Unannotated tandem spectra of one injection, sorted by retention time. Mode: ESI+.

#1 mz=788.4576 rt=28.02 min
183.9723 | 575; 185.1185 | 58; 401.2310 | 50; 511.6125 | 80; 517.3085 | 100; 518.4548 | 83; 537.8745 | 77; 603.6152 | 645; 614.8568 | 97; 616.3812 | 174; 630.5201 | 113; 648.1942 | 69; 661.5093 | 56; 674.4641 | 49; 682.4628 | 55; 686.1221 | 48; 690.6458 | 183; 703.4509 | 110; 714.8558 | 161; 730.6226 | 73; 745.2130 | 65; 752.9733 | 79; 756.5602 | 124; 760.8276 | 96; 770.5967 | 999; 771.6610 | 181; 773.3994 | 64; 786.8204 | 52

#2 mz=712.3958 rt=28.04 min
191.0983 | 44; 311.1735 | 81; 325.1901 | 101; 379.0808 | 29; 456.3250 | 31; 466.2860 | 37; 482.8606 | 36; 494.0025 | 36; 520.3713 | 38; 522.3694 | 245; 550.3048 | 32; 572.3574 | 36; 592.7510 | 34; 600.2961 | 215; 614.4479 | 33; 626.9316 | 44; 638.2980 | 33; 652.1401 | 105; 653.4863 | 37; 654.4747 | 43; 656.3678 | 679; 669.4037 | 33; 676.2412 | 35; 684.3650 | 999; 684.9750 | 53; 693.8756 | 140; 694.5719 | 132; 695.6189 | 56

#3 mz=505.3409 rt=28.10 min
277.1770 | 61; 283.0913 | 118; 310.2023 | 85; 311.3206 | 272; 313.1108 | 57; 329.2552 | 72; 333.1248 | 68; 371.1897 | 59; 377.8548 | 137; 389.3662 | 57; 405.4731 | 57; 407.1505 | 58; 423.1331 | 60; 429.4854 | 61; 431.4721 | 103; 439.3301 | 61; 445.2226 | 357; 446.1998 | 74; 447.2257 | 136; 459.4099 | 137; 462.3917 | 64; 463.3378 | 109; 469.5109 | 83; 487.3457 | 999; 488.2856 | 545; 489.0513 | 267; 496.2519 | 131; 497.1422 | 394

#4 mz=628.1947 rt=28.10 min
95.0850 | 28; 106.8569 | 28; 109.1013 | 43; 116.9686 | 26; 121.0649 | 38; 133.0856 | 114; 171.1378 | 999; 172.9626 | 27; 177.1276 | 114; 184.8215 | 26; 191.1436 | 101; 202.8705 | 27; 202.8804 | 24; 218.8164 | 28; 311.2933 | 41; 368.8875 | 35; 411.4358 | 38; 439.3417 | 103; 451.9807 | 53; 452.9752 | 191; 453.3563 | 56; 494.2536 | 46; 568.2665 | 32

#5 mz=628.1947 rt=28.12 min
171.1562 | 145; 285.8634 | 159; 299.1893 | 104; 342.3091 | 277; 363.3265 | 105; 388.3416 | 192; 414.4510 | 125; 415.1366 | 159; 451.3571 | 135; 490.3397 | 98; 494.2818 | 113; 505.8042 | 193; 527.9424 | 164; 531.5961 | 96; 543.0856 | 380; 544.9874 | 112; 545.7651 | 113; 556.3633 | 199; 566.5499 | 150; 567.9799 | 191; 569.3176 | 166; 570.1581 | 129; 586.1410 | 201; 591.2509 | 118; 609.8024 | 524; 610.6132 | 999; 616.1589 | 158; 619.4967 | 414

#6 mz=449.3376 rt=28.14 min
151.1172 | 41; 165.1244 | 32; 233.2235 | 31; 243.1854 | 106; 277.1844 | 54; 281.3119 | 40; 293.1889 | 33; 304.8800 | 58; 337.2674 | 104; 347.1894 | 109; 349.2402 | 45; 355.7951 | 33; 372.4395 | 44; 373.2237 | 47; 375.3275 | 40; 385.3657 | 65; 389.2548 | 141; 390.3168 | 92; 391.1345 | 55; 393.0754 | 206; 394.0464 | 32; 403.3227 | 143; 405.1187 | 41; 407.4853 | 42; 421.4152 | 31; 431.2629 | 999; 432.2612 | 287; 433.2601 | 45

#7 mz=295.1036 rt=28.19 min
111.1294 | 53; 134.9760 | 32; 137.0512 | 24; 165.0974 | 31; 179.1395 | 21; 182.9901 | 258; 207.1548 | 37; 209.0558 | 21; 219.2282 | 22; 221.2500 | 53; 223.9966 | 22; 235.0327 | 43; 237.2310 | 40; 249.1288 | 65; 251.1581 | 21; 253.3029 | 20; 259.3063 | 41; 263.2080 | 34; 277.1049 | 999; 278.0561 | 36; 281.2718 | 24

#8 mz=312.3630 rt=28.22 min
256.2635 | 12; 312.3622 | 999

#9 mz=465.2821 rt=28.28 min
211.1432 | 132; 242.8358 | 77; 259.1495 | 128; 271.1014 | 157; 295.2454 | 69; 325.3250 | 93; 347.3385 | 74; 359.1801 | 67; 365.2047 | 78; 377.2804 | 85; 387.2840 | 74; 391.2872 | 84; 392.2337 | 111; 405.2559 | 485; 406.4587 | 100; 407.1870 | 67; 409.1345 | 99; 417.3542 | 95; 418.2144 | 91; 419.4516 | 123; 421.1174 | 188; 423.2662 | 81; 429.4448 | 80; 437.3018 | 110; 446.8935 | 458; 447.5491 | 999; 448.4588 | 577; 461.9166 | 69

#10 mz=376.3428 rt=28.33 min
148.1121 | 513; 270.3082 | 622; 272.9886 | 742; 320.1098 | 999; 352.9016 | 913; 354.9334 | 558; 358.3458 | 543

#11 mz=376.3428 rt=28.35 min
128.9621 | 57; 133.1160 | 560; 134.0617 | 76; 139.1558 | 196; 145.1003 | 160; 151.0199 | 655; 152.1079 | 201; 177.9578 | 122; 215.8448 | 160; 222.0757 | 307; 241.8740 | 217; 243.9617 | 296; 266.2058 | 91; 278.2680 | 210; 288.0063 | 992; 290.8863 | 196; 314.3255 | 999; 316.1893 | 138; 317.8281 | 379; 320.1530 | 311; 334.1282 | 254; 341.0246 | 201; 358.2069 | 659; 366.3556 | 163

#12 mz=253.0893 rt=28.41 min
111.1364 | 53; 121.0754 | 67; 125.1611 | 78; 129.0593 | 35; 137.0738 | 48; 139.0993 | 26; 153.1902 | 35; 163.0983 | 48; 168.9981 | 81; 171.1458 | 47; 174.8656 | 42; 177.0692 | 162; 181.0749 | 55; 193.0841 | 393; 195.0377 | 238; 197.0991 | 171; 205.0635 | 46; 207.1145 | 148; 207.9215 | 37; 209.1644 | 155; 210.1159 | 81; 210.9472 | 546; 212.0388 | 134; 217.1512 | 250; 221.1725 | 71; 225.0873 | 34; 235.1032 | 999; 236.2220 | 87

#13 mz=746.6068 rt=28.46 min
183.9895 | 999; 464.1812 | 42; 504.4738 | 27; 508.3432 | 21; 547.3983 | 139; 561.4135 | 32; 580.5160 | 22; 603.4686 | 36; 623.4966 | 20; 624.4626 | 49; 631.6805 | 22; 648.7279 | 36; 660.9403 | 28; 669.6382 | 24; 686.2607 | 35; 688.4106 | 35; 703.5660 | 46; 710.4337 | 34; 727.7992 | 51; 728.5579 | 121; 729.5771 | 122; 746.6124 | 500

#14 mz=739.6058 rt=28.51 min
455.2407 | 346; 521.2656 | 200; 540.6101 | 142; 549.3181 | 192; 593.6202 | 190; 610.2983 | 153; 623.4894 | 143; 641.5254 | 588; 645.2865 | 147; 654.3785 | 580; 663.3397 | 154; 665.0101 | 240; 672.2349 | 159; 676.2291 | 206; 679.3055 | 603; 680.5183 | 283; 681.4159 | 694; 691.5305 | 147; 696.5822 | 644; 703.5192 | 875; 707.4838 | 173; 709.3110 | 151; 716.3218 | 167; 720.8319 | 698; 721.6726 | 999; 722.5830 | 333; 729.9478 | 300; 730.7399 | 258

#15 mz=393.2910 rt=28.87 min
99.1216 | 44; 155.1925 | 52; 231.9729 | 57; 233.0137 | 52; 252.0174 | 51; 259.1042 | 50; 261.8439 | 74; 262.9909 | 51; 277.0620 | 46; 280.2379 | 41; 281.2434 | 71; 283.0495 | 36; 289.2979 | 43; 327.3216 | 178; 333.2632 | 125; 335.1996 | 130; 337.0608 | 141; 347.3575 | 63; 348.9610 | 80; 349.8478 | 91; 351.1332 | 68; 353.2895 | 44; 357.0052 | 183; 361.2077 | 67; 365.1854 | 84; 375.2932 | 999; 376.2284 | 138; 384.3248 | 59

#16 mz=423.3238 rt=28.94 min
184.9289 | 25; 279.0594 | 42; 283.2074 | 29; 287.3089 | 28; 293.0491 | 101; 295.1887 | 28; 296.0157 | 28; 296.9539 | 34; 309.2552 | 27; 311.1013 | 78; 321.2918 | 31; 325.2159 | 26; 329.2914 | 37; 337.7236 | 30; 340.9735 | 29; 349.3938 | 54; 360.9475 | 24; 363.2457 | 119; 364.2284 | 30; 365.2338 | 68; 367.3319 | 76; 377.2747 | 48; 379.2007 | 26; 382.2831 | 135; 387.4069 | 76; 405.2561 | 999; 406.2444 | 256; 414.7295 | 201

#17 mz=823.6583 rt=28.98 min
184.0507 | 31; 405.1999 | 43; 423.3254 | 999; 455.2177 | 26; 463.1803 | 23; 483.0688 | 23; 508.2726 | 39; 539.1998 | 58; 579.4916 | 47; 665.4464 | 37; 672.2883 | 23; 708.6095 | 25; 725.7130 | 65; 727.8762 | 33; 735.7363 | 30; 763.6407 | 33; 764.5695 | 40; 765.5049 | 49; 767.4767 | 28; 787.4573 | 23; 797.2727 | 32; 805.5356 | 125; 806.6832 | 55

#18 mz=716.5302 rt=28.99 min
105.9723 | 44; 125.0961 | 175; 133.0867 | 134; 135.0813 | 85; 152.1814 | 62; 171.1008 | 180; 184.0729 | 999; 202.9295 | 53; 227.1278 | 163; 272.9001 | 49; 277.9085 | 53; 308.2954 | 58; 332.9916 | 52; 339.0711 | 49; 339.7350 | 61; 374.9837 | 57; 397.2216 | 66; 398.9588 | 53; 405.0491 | 52; 459.8767 | 56; 473.9538 | 65; 527.7952 | 51; 559.2924 | 58

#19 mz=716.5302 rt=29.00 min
184.1047 | 80; 347.4163 | 49; 397.2365 | 139; 415.1301 | 46; 444.3474 | 54; 459.2893 | 104; 470.9623 | 44; 500.3575 | 51; 503.3937 | 87; 511.5048 | 87; 568.1733 | 51; 575.3358 | 45; 595.7195 | 57; 604.4495 | 49; 618.4336 | 59; 628.8283 | 76; 631.1050 | 73; 656.1195 | 83; 657.6326 | 51; 660.3687 | 104; 673.9341 | 71; 679.9596 | 56; 681.5028 | 187; 693.8890 | 50; 698.3982 | 443; 699.5474 | 999; 707.0436 | 127; 707.6460 | 193

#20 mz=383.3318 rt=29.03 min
123.1399 | 172; 125.1439 | 265; 141.1682 | 140; 149.0845 | 156; 199.1878 | 107; 219.0980 | 238; 229.2481 | 186; 243.2570 | 167; 245.2803 | 106; 253.1648 | 175; 255.2246 | 110; 257.2087 | 324; 258.1767 | 400; 264.1286 | 320; 273.1137 | 238; 291.3363 | 110; 299.3075 | 269; 302.3400 | 159; 311.9581 | 108; 323.2461 | 792; 327.2539 | 476; 338.2592 | 138; 339.3197 | 266; 339.9841 | 208; 342.3233 | 159; 354.0156 | 151; 365.2538 | 999; 366.1718 | 305

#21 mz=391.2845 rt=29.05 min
71.0896 | 70; 85.1160 | 82; 99.1095 | 21; 113.0874 | 285; 141.0331 | 126; 148.9544 | 834; 166.9618 | 157; 232.9823 | 354; 247.0210 | 34; 251.1278 | 47; 260.9877 | 383; 275.0589 | 23; 279.0746 | 999; 289.0509 | 212; 307.0623 | 21

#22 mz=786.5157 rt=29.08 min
183.9622 | 999; 223.8506 | 54; 502.1346 | 75; 504.3747 | 47; 526.2961 | 43; 579.9695 | 36; 585.5582 | 42; 597.4484 | 41; 601.7119 | 94; 607.5200 | 37; 614.5258 | 73; 642.1334 | 47; 643.6110 | 45; 645.3888 | 39; 647.1818 | 36; 686.3428 | 71; 701.2863 | 51; 702.2913 | 33; 723.4661 | 40; 726.5563 | 78; 727.4062 | 37; 728.4634 | 39; 740.6395 | 65; 741.9156 | 87; 749.0153 | 33; 756.3047 | 33; 768.5889 | 400; 769.4008 | 150

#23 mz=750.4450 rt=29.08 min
152.0066 | 34; 184.0731 | 77; 185.0766 | 11; 185.0935 | 16; 219.1741 | 62; 241.1559 | 20; 314.1109 | 204; 370.1737 | 78; 532.2773 | 191; 588.3406 | 13; 750.4456 | 999

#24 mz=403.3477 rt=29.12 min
175.1884 | 54; 176.0509 | 45; 202.2285 | 38; 204.1960 | 21; 240.2144 | 23; 242.2673 | 20; 255.2387 | 35; 259.3081 | 26; 272.2885 | 54; 273.1528 | 35; 276.2723 | 24; 304.2604 | 22; 305.3082 | 37; 329.2434 | 21; 355.3910 | 22; 357.1496 | 72; 365.3663 | 75; 366.3490 | 113; 367.3130 | 656; 367.9646 | 24; 384.2941 | 224; 385.3299 | 999; 386.2181 | 25

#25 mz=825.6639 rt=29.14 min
184.0083 | 199; 238.2464 | 108; 306.0647 | 91; 413.3130 | 79; 423.2935 | 380; 424.2631 | 635; 425.4114 | 305; 457.4555 | 99; 462.0500 | 92; 541.3768 | 260; 551.5076 | 113; 582.5133 | 154; 608.3558 | 123; 640.7900 | 204; 704.9598 | 114; 711.7819 | 130; 719.1069 | 85; 723.5903 | 82; 727.6097 | 208; 765.4506 | 160; 766.6803 | 475; 767.5295 | 149; 784.5142 | 118; 787.5669 | 146; 802.1975 | 127; 807.6129 | 999; 808.5510 | 484; 813.1124 | 83

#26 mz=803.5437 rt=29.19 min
183.9042 | 452; 301.2781 | 191; 376.2636 | 122; 407.0428 | 136; 413.3523 | 817; 464.1608 | 144; 519.3636 | 234; 520.6111 | 135; 549.1681 | 147; 585.2578 | 123; 603.2889 | 167; 636.6403 | 139; 683.2953 | 163; 719.0215 | 199; 740.4801 | 193; 743.4291 | 385; 744.7231 | 161; 745.6124 | 394; 747.3751 | 319; 757.5403 | 173; 759.7012 | 435; 768.6346 | 306; 772.8623 | 195; 773.5521 | 179; 785.6453 | 999; 786.6405 | 384; 797.7356 | 154; 801.2002 | 229

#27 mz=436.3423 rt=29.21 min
98.9842 | 999; 124.9994 | 150; 149.0229 | 39; 184.0729 | 141; 193.1308 | 25; 210.9496 | 147; 212.9468 | 126; 274.1563 | 26; 303.2379 | 24; 324.9232 | 25

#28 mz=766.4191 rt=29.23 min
133.0859 | 90; 184.0728 | 999; 196.1412 | 47; 196.9572 | 39; 219.1778 | 45; 244.0718 | 50; 247.2054 | 106; 255.0576 | 144; 327.1681 | 55; 328.1758 | 94; 350.9711 | 46; 385.2904 | 62; 395.9355 | 53; 404.2703 | 49; 419.3969 | 51; 464.9103 | 47; 534.4697 | 48; 668.4733 | 344; 766.4208 | 62

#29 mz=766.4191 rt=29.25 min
184.1189 | 72; 464.5516 | 47; 482.6995 | 49; 504.0816 | 71; 534.9837 | 47; 548.2914 | 148; 581.5822 | 58; 606.1423 | 48; 625.5758 | 117; 667.5127 | 95; 668.5751 | 941; 681.5902 | 63; 690.4598 | 90; 691.5302 | 58; 705.5565 | 94; 706.4786 | 135; 707.5067 | 428; 708.6282 | 202; 721.8483 | 76; 730.3909 | 105; 731.5120 | 59; 734.6848 | 50; 743.0919 | 46; 747.7638 | 114; 748.5397 | 510; 749.5703 | 999; 750.2312 | 63; 758.8000 | 67

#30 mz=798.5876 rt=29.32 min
184.0760 | 216; 207.9257 | 97; 463.3630 | 92; 582.9199 | 136; 591.6328 | 999; 610.4940 | 94; 624.6142 | 126; 645.8373 | 94; 648.8510 | 140; 650.9443 | 119; 655.2712 | 81; 682.6035 | 94; 708.5088 | 181; 711.6898 | 461; 713.4365 | 178; 714.2692 | 141; 722.2410 | 104; 725.4757 | 190; 737.4099 | 191; 738.4910 | 203; 739.6904 | 913; 740.5919 | 202; 741.3494 | 150; 755.2747 | 137; 763.9290 | 105; 771.3834 | 172; 780.4662 | 267; 781.1165 | 270

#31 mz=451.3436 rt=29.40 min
119.0270 | 30; 205.2155 | 72; 215.2747 | 32; 223.1302 | 39; 243.0308 | 30; 251.2374 | 29; 257.0930 | 37; 269.1324 | 45; 333.1401 | 131; 340.3801 | 78; 365.3614 | 33; 366.0847 | 29; 373.2628 | 39; 374.8776 | 29; 379.0320 | 39; 391.2668 | 144; 392.3066 | 95; 393.2424 | 51; 395.0795 | 129; 405.3716 | 102; 406.2534 | 31; 407.2482 | 84; 415.2649 | 66; 419.4428 | 48; 433.3488 | 999; 434.1944 | 140; 435.0378 | 38; 436.3943 | 46

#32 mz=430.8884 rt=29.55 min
174.1576 | 41; 208.8934 | 106; 211.0204 | 43; 297.2787 | 249; 298.3611 | 53; 311.2928 | 186; 312.3047 | 41; 318.9118 | 476; 320.2953 | 22; 320.9194 | 999; 343.0589 | 26; 413.1945 | 55

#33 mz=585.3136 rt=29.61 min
194.9754 | 999; 229.1427 | 60; 283.8490 | 69; 311.2454 | 66; 319.0145 | 57; 339.2756 | 99; 371.2784 | 256; 385.3755 | 101; 401.4337 | 60; 413.2612 | 632; 497.5466 | 63; 500.3803 | 91; 523.1793 | 162; 524.3677 | 145; 525.2653 | 192; 526.0453 | 151; 527.0710 | 157; 541.3155 | 166; 542.3299 | 104; 543.1599 | 108; 549.2409 | 123; 550.2997 | 118; 557.8253 | 106; 566.8607 | 292; 567.4986 | 677; 568.4896 | 427; 576.1497 | 71; 579.0199 | 93

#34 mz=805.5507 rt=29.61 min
109.1499 | 52; 114.0152 | 51; 133.0859 | 570; 154.9943 | 56; 165.0910 | 67; 177.1122 | 117; 184.0731 | 999; 185.0760 | 140; 190.1786 | 47; 190.2377 | 60; 191.1924 | 49; 269.9597 | 51; 278.9123 | 62; 291.2300 | 166; 373.1476 | 68; 418.3759 | 112; 444.0396 | 55; 458.4191 | 64; 532.7541 | 48; 608.3169 | 52; 644.4730 | 61; 663.1519 | 66

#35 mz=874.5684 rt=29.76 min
267.3291 | 69; 491.2640 | 86; 492.5480 | 169; 523.4669 | 101; 561.4576 | 86; 567.2211 | 94; 590.2352 | 274; 606.2639 | 121; 621.1071 | 74; 689.7406 | 855; 733.6841 | 225; 743.0231 | 133; 756.6117 | 132; 772.7085 | 120; 784.8317 | 85; 787.4836 | 631; 800.4690 | 112; 814.6403 | 206; 816.0759 | 448; 817.0305 | 187; 830.6477 | 169; 838.5309 | 206; 839.7649 | 133; 844.1633 | 126; 846.0685 | 77; 856.5680 | 999; 858.0741 | 130; 866.1277 | 93

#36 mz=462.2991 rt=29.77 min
120.9821 | 121; 121.9775 | 33; 137.0010 | 410; 138.9928 | 179; 148.9883 | 31; 162.0088 | 999; 163.0040 | 314; 178.0274 | 981; 179.0351 | 585; 179.9956 | 25

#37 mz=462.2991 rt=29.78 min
136.9018 | 172; 161.9081 | 368; 163.0206 | 36; 177.9612 | 999; 178.9199 | 113; 444.4471 | 26; 445.2926 | 26; 462.3031 | 101

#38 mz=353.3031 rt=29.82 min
133.1114 | 282; 137.0390 | 270; 148.1617 | 220; 151.1100 | 291; 173.0361 | 362; 194.0320 | 192; 203.2040 | 211; 227.0742 | 276; 229.9558 | 537; 233.1913 | 125; 239.2436 | 322; 241.1771 | 712; 251.1214 | 134; 255.0776 | 201; 259.2115 | 165; 263.0447 | 233; 279.1230 | 79; 283.2675 | 455; 294.2260 | 347; 295.2307 | 165; 296.2393 | 585; 297.1803 | 406; 298.2548 | 346; 310.1269 | 250; 320.9446 | 279; 335.3815 | 999; 350.9187 | 210

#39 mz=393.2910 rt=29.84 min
95.0860 | 26; 105.9214 | 20; 149.0230 | 999; 150.0264 | 929; 151.0280 | 415; 166.1356 | 21; 166.1441 | 21; 167.0338 | 79; 168.0374 | 89; 169.0391 | 31; 203.1790 | 23; 217.0188 | 50; 254.7461 | 21; 281.1720 | 29; 337.0216 | 25; 391.2837 | 33; 393.2939 | 594

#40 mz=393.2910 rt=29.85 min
72.0819 | 40; 113.0869 | 293; 114.1345 | 180; 149.0395 | 589; 149.9614 | 455; 150.9509 | 357; 167.0398 | 91; 168.0812 | 90; 169.0412 | 87; 234.0906 | 25; 235.1610 | 22; 248.1131 | 22; 261.0854 | 98; 262.2019 | 206; 263.0327 | 189; 277.1447 | 33; 279.0753 | 181; 280.1052 | 692; 281.1023 | 897; 291.2130 | 66; 333.1580 | 38; 334.3702 | 26; 337.2082 | 30; 351.3396 | 36; 352.2313 | 59; 357.3437 | 26; 375.3647 | 207; 393.2937 | 999

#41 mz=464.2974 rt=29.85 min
122.9801 | 84; 123.9755 | 30; 137.0008 | 24; 138.9990 | 378; 140.9909 | 130; 162.0086 | 49; 164.0068 | 926; 165.0019 | 260; 178.0272 | 51; 179.0243 | 25; 180.0255 | 999; 181.0332 | 542; 181.9937 | 26

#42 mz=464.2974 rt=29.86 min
138.9479 | 180; 162.0236 | 37; 162.9432 | 31; 163.9645 | 373; 164.9738 | 32; 178.1006 | 48; 178.9992 | 66; 179.9945 | 999; 180.9943 | 146; 405.3398 | 28; 406.3093 | 27; 422.2266 | 23; 445.6538 | 24; 446.3477 | 63; 447.3026 | 33

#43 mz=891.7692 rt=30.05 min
443.5389 | 102; 489.3516 | 73; 513.2678 | 85; 518.1937 | 88; 553.3724 | 72; 580.5232 | 71; 593.7008 | 182; 607.4110 | 291; 608.1770 | 116; 706.7705 | 107; 711.2274 | 73; 733.6268 | 77; 735.5160 | 77; 743.8810 | 71; 759.6870 | 227; 765.0372 | 79; 777.3414 | 76; 804.5411 | 344; 805.5399 | 96; 831.5895 | 98; 832.6086 | 230; 837.0000 | 101; 847.5181 | 205; 855.3236 | 134; 873.4557 | 999; 874.1925 | 271; 875.1395 | 92; 882.9614 | 78

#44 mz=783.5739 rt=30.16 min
101.9901 | 35; 109.1011 | 41; 146.9818 | 321; 184.0729 | 999; 185.0766 | 122; 221.8983 | 40; 246.2308 | 36; 306.8680 | 40; 321.6810 | 34; 432.2101 | 51; 451.6551 | 36; 474.3355 | 38; 578.5206 | 98; 593.3038 | 119; 600.4998 | 45; 630.6887 | 36

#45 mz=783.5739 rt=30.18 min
184.0639 | 35; 453.1183 | 21; 499.1654 | 33; 523.5251 | 22; 532.1884 | 23; 566.4701 | 28; 587.5115 | 20; 592.2264 | 29; 593.4078 | 92; 595.3005 | 27; 599.6127 | 21; 600.5612 | 112; 637.5165 | 24; 709.3947 | 26; 723.5239 | 125; 724.5649 | 999; 725.4907 | 29; 727.5369 | 51; 739.7205 | 24; 742.2712 | 25; 753.3827 | 30; 765.5847 | 181; 766.5067 | 61

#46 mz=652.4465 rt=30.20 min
184.8751 | 80; 199.0325 | 115; 227.0388 | 94; 240.9276 | 201; 254.9466 | 228; 269.1003 | 76; 283.1407 | 42; 297.1790 | 95; 298.3075 | 42; 311.0356 | 61; 325.2843 | 57; 339.3458 | 43; 367.2993 | 109; 368.1707 | 123; 369.1746 | 999; 409.8076 | 61; 414.9724 | 46; 482.9745 | 53; 550.3049 | 54; 552.3365 | 43; 567.0599 | 45; 586.4562 | 52; 592.5656 | 65; 596.5359 | 56; 626.8472 | 63; 634.3824 | 269; 635.3380 | 306; 639.4349 | 61

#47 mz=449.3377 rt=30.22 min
139.9578 | 57; 165.1141 | 137; 207.2393 | 57; 243.0090 | 79; 265.2947 | 154; 268.2488 | 58; 290.1787 | 116; 309.3584 | 97; 313.1622 | 56; 314.0781 | 66; 321.2647 | 53; 323.2795 | 86; 349.2032 | 58; 352.3682 | 57; 355.1834 | 50; 361.2744 | 67; 371.2663 | 62; 389.4505 | 64; 390.0572 | 127; 393.2231 | 77; 404.6656 | 168; 405.4771 | 62; 407.3397 | 89; 408.3038 | 139; 409.7990 | 87; 417.4294 | 75; 431.4150 | 999; 432.3949 | 130

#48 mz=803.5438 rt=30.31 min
184.0229 | 837; 329.0923 | 146; 342.9171 | 188; 363.2802 | 142; 439.1100 | 150; 470.2092 | 139; 497.5790 | 331; 499.2624 | 284; 519.1938 | 564; 520.5945 | 158; 548.2928 | 337; 559.0437 | 187; 572.4493 | 200; 604.5144 | 174; 607.3333 | 155; 644.7041 | 266; 659.4240 | 459; 705.6815 | 513; 707.2083 | 144; 715.5233 | 152; 729.5355 | 207; 743.5242 | 195; 744.1304 | 221; 744.9016 | 370; 745.7599 | 387; 767.2646 | 165; 785.6610 | 999; 796.1971 | 235

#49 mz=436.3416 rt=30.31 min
98.9842 | 999; 124.9999 | 118; 139.0593 | 21; 184.0728 | 108; 210.9500 | 105; 212.9460 | 72; 349.1948 | 26; 418.3944 | 24

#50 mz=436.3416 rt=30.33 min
125.0859 | 73; 166.0161 | 86; 207.0174 | 154; 211.1048 | 97; 212.0072 | 117; 212.8504 | 92; 295.1110 | 79; 313.2266 | 139; 321.1037 | 127; 321.9861 | 256; 322.9725 | 481; 324.0644 | 878; 324.8924 | 706; 325.9509 | 212; 326.8997 | 147; 331.4018 | 92; 338.1885 | 90; 349.1743 | 74; 376.1412 | 121; 379.2180 | 91; 391.3141 | 915; 392.1987 | 96; 393.3092 | 111; 400.1857 | 152; 418.2372 | 999; 419.1875 | 511; 426.8129 | 81; 428.2371 | 70

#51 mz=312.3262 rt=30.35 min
311.3386 | 6; 312.1850 | 5; 312.2005 | 6; 312.2349 | 8; 312.2540 | 11; 312.2784 | 11; 312.3260 | 999; 312.3596 | 250

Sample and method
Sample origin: Homo sapiens
Acquired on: LTQ Orbitrap Velos
Preparation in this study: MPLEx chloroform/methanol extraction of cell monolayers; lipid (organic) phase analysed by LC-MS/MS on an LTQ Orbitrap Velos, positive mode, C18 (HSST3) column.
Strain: Calu-3
Treatment: pandemic H1N1 influenza virus (Cal04)
Extract: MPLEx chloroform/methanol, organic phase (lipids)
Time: 0 h
Material: cultured lung cells, lipid extract
Method: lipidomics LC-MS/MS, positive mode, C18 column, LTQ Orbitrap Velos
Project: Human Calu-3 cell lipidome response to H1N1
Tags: omics, lipidomics, H7N9
